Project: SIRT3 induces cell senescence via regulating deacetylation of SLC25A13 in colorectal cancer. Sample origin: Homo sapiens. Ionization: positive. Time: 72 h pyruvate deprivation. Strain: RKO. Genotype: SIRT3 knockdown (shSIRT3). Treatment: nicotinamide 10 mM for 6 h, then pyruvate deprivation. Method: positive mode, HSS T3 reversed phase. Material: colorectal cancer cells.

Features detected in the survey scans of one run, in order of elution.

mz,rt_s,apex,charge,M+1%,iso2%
263.1448,70,5.7e5,-,-,-
183.0620,70,5.6e5,-,-,-
154.0832,70,5.4e5,-,-,-
208.0573,70,5.2e5,-,-,-
237.1450,70,5.1e5,-,-,-
516.9959,70,5.0e5,-,-,-
666.8554,70,4.9e5,-,-,-
181.0826,70,4.8e5,-,-,-
226.0675,70,4.8e5,-,-,-
245.0473,70,4.6e5,-,-,-
381.0211,70,4.1e5,-,-,-
277.2125,70,4.1e5,-,-,-
120.9869,70,4.0e5,-,-,-
106.9504,71,4.7e6,-,-,-
113.0571,71,3.7e6,-,-,-
258.8980,71,3.3e6,-,-,-
309.2020,71,3.2e6,1,20,-
185.0412,71,2.5e6,-,-,-
462.8590,71,2.1e6,-,-,-
83.0219,71,1.9e6,-,-,-
135.0023,71,1.5e6,-,-,-
217.0461,71,1.3e6,-,-,-
239.1606,71,1.2e6,-,-,-
166.0467,71,1.1e6,-,-,-
530.8463,71,1.1e6,-,-,-
326.8849,71,1.1e6,-,-,-
136.0476,71,9.6e5,-,-,-
692.8284,71,7.9e5,-,-,-
312.9086,71,7.7e5,-,-,-
270.9761,71,7.6e5,-,-,-
598.8331,71,7.5e5,-,-,-
190.9110,71,7.2e5,-,-,-
308.2163,71,6.9e5,-,-,-
211.0932,71,5.7e5,-,-,-
173.0777,71,4.9e5,-,-,-
393.0811,71,4.7e5,-,-,-
413.2641,71,4.6e5,-,-,-
760.8151,71,4.3e5,-,-,-
325.1758,71,4.3e5,-,-,-
217.1037,71,4.0e5,-,-,-
141.0152,71,3.1e5,-,-,-
122.9241,72,1.9e6,-,-,-
167.0307,72,8.9e5,-,-,-
195.0983,72,8.7e5,-,-,-
152.0676,72,8.0e5,-,-,-
290.0845,72,4.6e5,-,-,-
182.0780,72,4.5e5,-,-,-
157.0465,72,3.6e5,-,-,-
158.9213,73,4.9e6,-,-,-
185.9895,73,4.1e6,-,-,-
169.0940,73,3.4e6,-,-,-
210.9345,73,3.1e6,-,-,-
426.8278,73,2.0e6,-,-,-
196.8769,73,1.5e6,-,-,-
182.9013,73,1.4e6,-,-,-
155.0784,73,1.4e6,-,-,-
284.9087,74,3.6e6,-,-,-
238.8614,74,3.3e6,-,-,-
268.8928,74,3.2e6,-,-,-
224.8846,74,3.0e6,-,-,-
416.8198,74,3.0e6,-,-,-
278.2060,74,1.9e6,-,-,-
474.7781,74,1.8e6,-,-,-
350.8297,74,1.8e6,-,-,-
418.8168,74,1.7e6,-,-,-
207.0498,74,1.4e6,-,-,-
240.8585,74,1.2e6,-,-,-
270.8899,74,1.2e6,-,-,-
218.1853,74,1.0e6,-,-,-
185.0682,74,7.5e5,-,-,-
342.8670,75,5.1e6,-,-,-
276.8770,75,5.0e6,-,-,-
234.8927,75,4.4e6,-,-,-
282.8428,75,3.9e6,-,-,-
344.8640,75,3.6e6,-,-,-
290.8537,75,3.3e6,-,-,-
410.8540,75,3.1e6,-,-,-
150.9317,75,3.0e6,-,-,-
348.8328,75,2.7e6,-,-,-
358.8409,75,2.6e6,-,-,-
302.8275,75,2.3e6,-,-,-
296.8197,75,2.1e6,-,-,-
398.7594,75,2.0e6,-,-,-
412.8510,75,1.8e6,-,-,-
360.8379,75,1.7e6,-,-,-
396.7624,75,1.4e6,-,-,-
304.8245,75,1.4e6,-,-,-
286.9057,75,1.3e6,-,-,-
300.8826,75,1.3e6,-,-,-
356.7750,75,1.2e6,-,-,-
248.8693,75,1.2e6,-,-,-
324.8065,76,5.2e6,-,-,-
200.0397,76,5.2e6,-,-,-
322.8095,76,4.7e6,-,-,-
224.8639,76,4.6e6,-,-,-
120.0029,76,4.4e6,-,-,-
234.1801,76,3.8e6,-,-,-
382.7649,76,3.5e6,-,-,-
196.8642,76,3.3e6,-,-,-
198.8612,76,3.2e6,-,-,-
270.7962,76,2.1e6,-,-,-
114.8924,76,1.9e6,-,-,-
154.8796,76,1.7e6,-,-,-
274.7904,76,1.5e6,-,-,-
214.8349,76,1.3e6,-,-,-
212.8380,76,1.3e6,-,-,-
238.9655,76,1.2e6,-,-,-
156.8768,76,1.2e6,-,-,-
414.7334,76,1.2e6,-,-,-
142.8999,76,1.0e6,-,-,-
200.8582,76,9.5e5,-,-,-
165.9870,76,9.1e5,-,-,-
400.7563,76,8.8e5,-,-,-
472.6918,76,6.4e5,-,-,-
514.6760,76,5.5e5,-,-,-
170.8536,76,5.3e5,-,-,-
254.8224,76,5.2e6,-,-,-
150.0131,76,5.0e6,-,-,-
222.0282,76,4.9e6,-,-,-
207.9713,76,3.3e6,-,-,-
258.8165,76,3.2e6,-,-,-
177.0239,76,3.1e6,-,-,-
264.0126,76,3.1e6,-,-,-
128.0314,76,3.1e6,-,-,-
272.7933,76,3.0e6,-,-,-
285.9943,76,2.2e6,-,-,-
372.7363,76,2.0e6,-,-,-
257.9478,76,1.7e6,-,-,-
265.9295,76,1.5e6,-,-,-
456.7174,76,1.4e6,-,-,-
430.6944,76,1.3e6,-,-,-
330.7517,76,1.3e6,-,-,-
325.8848,76,1.1e6,-,-,-
323.8878,76,9.8e5,-,-,-
201.9633,76,7.3e5,-,-,-
243.9478,76,6.0e5,-,-,-
383.8429,76,5.8e5,-,-,-
275.9996,76,5.3e5,-,-,-
110.0711,77,5.3e6,-,-,-
156.0260,77,5.2e6,-,-,-
207.0133,77,5.2e6,-,-,-
76.0397,77,5.1e6,-,-,-
238.0439,77,5.0e6,-,-,-
169.9850,77,4.6e6,-,-,-
133.0603,77,4.6e6,-,-,-
164.0076,77,4.6e6,-,-,-
91.0585,77,4.6e6,-,-,-
122.0809,77,4.5e6,-,-,-
148.0031,77,3.1e6,-,-,-
260.0257,77,3.0e6,-,-,-
145.9845,77,2.3e6,-,-,-
150.0754,77,1.9e6,-,-,-
199.9896,77,1.9e6,-,-,-
185.9589,77,7.2e5,-,-,-
216.0622,78,4.4e6,-,-,-
132.0650,78,3.7e6,-,-,-
180.0025,78,3.5e6,-,-,-
126.0216,78,3.0e6,-,-,-
283.9867,78,2.9e6,-,-,-
310.9975,78,2.8e6,-,-,-
158.0207,78,2.2e6,-,-,-
293.0827,78,2.0e6,-,-,-
326.0124,78,1.5e6,-,-,-
289.0156,78,1.3e6,-,-,-
341.9451,78,1.3e6,-,-,-
187.0295,78,1.2e6,-,-,-
296.0644,79,3.7e6,-,-,-
271.9634,79,3.3e6,-,-,-
229.9791,79,2.1e6,-,-,-
524.9794,79,2.1e6,-,-,-
323.0098,79,1.8e6,-,-,-
405.0210,79,1.2e6,-,-,-
190.0701,79,1.2e6,-,-,-
263.0723,79,1.1e6,-,-,-
274.0672,79,1.1e6,-,-,-
287.9373,79,1.1e6,-,-,-
383.1139,79,1.1e6,-,-,-
273.9605,79,1.0e6,-,-,-
96.8411,79,8.8e5,-,-,-
261.0099,79,8.0e5,-,-,-
265.9555,79,7.6e5,-,-,-
355.9450,79,6.7e5,-,-,-
383.0393,80,5.4e6,-,-,-
81.0702,80,4.7e6,-,-,-
502.9977,80,4.0e6,-,-,-
481.0160,80,3.9e6,-,-,-
327.9554,80,3.7e6,-,-,-
305.9737,80,2.6e6,-,-,-
453.9214,80,2.3e6,-,-,-
349.9372,80,2.2e6,-,-,-
104.1031,80,2.2e6,-,-,-
205.0673,80,1.9e6,-,-,-
551.8981,80,1.8e6,-,-,-
246.1805,80,1.7e6,-,-,-
149.0570,80,1.6e6,-,-,-
447.9137,80,1.5e6,-,-,-
126.0539,80,1.4e6,-,-,-
131.0335,80,1.3e6,-,-,-
103.0753,80,1.0e6,-,-,-
644.9369,80,9.5e5,-,-,-
